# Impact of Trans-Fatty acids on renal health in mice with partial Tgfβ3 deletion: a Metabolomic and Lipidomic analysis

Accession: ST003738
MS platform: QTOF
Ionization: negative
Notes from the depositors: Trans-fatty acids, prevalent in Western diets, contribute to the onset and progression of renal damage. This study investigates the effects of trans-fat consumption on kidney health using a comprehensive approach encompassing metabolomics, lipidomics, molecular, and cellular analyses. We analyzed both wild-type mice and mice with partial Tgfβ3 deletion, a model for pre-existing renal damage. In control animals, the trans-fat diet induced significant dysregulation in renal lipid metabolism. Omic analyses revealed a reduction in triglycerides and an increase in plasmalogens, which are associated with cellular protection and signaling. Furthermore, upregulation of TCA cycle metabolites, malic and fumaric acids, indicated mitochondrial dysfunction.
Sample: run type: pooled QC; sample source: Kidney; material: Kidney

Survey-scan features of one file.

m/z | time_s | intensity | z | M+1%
371.955 | 2075 | 1.0e3 | - | -
128.975 | 2077 | 2.7e3 | - | -
222.968 | 2077 | 1.0e3 | - | -
194.989 | 2078 | 1.0e3 | - | -
297.902 | 2079 | 1.5e3 | - | -
336.868 | 2085 | 1.3e3 | - | -
235.926 | 2086 | 3.0e3 | - | -
297.907 | 2086 | 1.1e3 | - | -
221.968 | 2087 | 2.0e3 | - | -
431.003 | 2088 | 2.0e3 | - | -
248.582 | 2089 | 1.3e3 | - | -
644.960 | 2090 | 2.9e3 | - | -
400.973 | 2090 | 1.4e3 | - | -
154.991 | 2092 | 3.6e3 | - | -
228.992 | 2093 | 1.3e3 | - | -
218.884 | 2095 | 1.7e3 | - | -
292.987 | 2095 | 1.3e3 | - | -
311.965 | 2096 | 1.5e3 | - | -
432.002 | 2097 | 1.2e3 | - | -
248.964 | 2097 | 1.1e3 | - | -
161.894 | 2098 | 1.1e3 | - | -
102.934 | 2098 | 9.9e2 | - | -
145.946 | 2100 | 2.4e3 | - | -
369.012 | 2101 | 1.1e3 | - | -
371.005 | 2101 | 1.0e3 | - | -
353.861 | 2102 | 1.1e3 | - | -
311.962 | 2104 | 1.5e3 | - | -
382.989 | 2104 | 1.0e3 | - | -
221.968 | 2106 | 1.8e3 | - | -
311.039 | 2108 | 1.0e3 | - | -
283.009 | 2111 | 1.0e3 | - | -
181.990 | 2113 | 1.1e3 | - | -
255.943 | 2114 | 1.2e3 | - | -
297.902 | 2116 | 1.2e3 | - | -
330.954 | 2118 | 2.0e3 | - | -
145.947 | 2119 | 2.4e3 | - | -
694.956 | 2123 | 3.1e3 | - | -
218.884 | 2124 | 1.4e3 | - | -
311.963 | 2124 | 1.4e3 | - | -
377.049 | 2125 | 1.0e3 | - | -
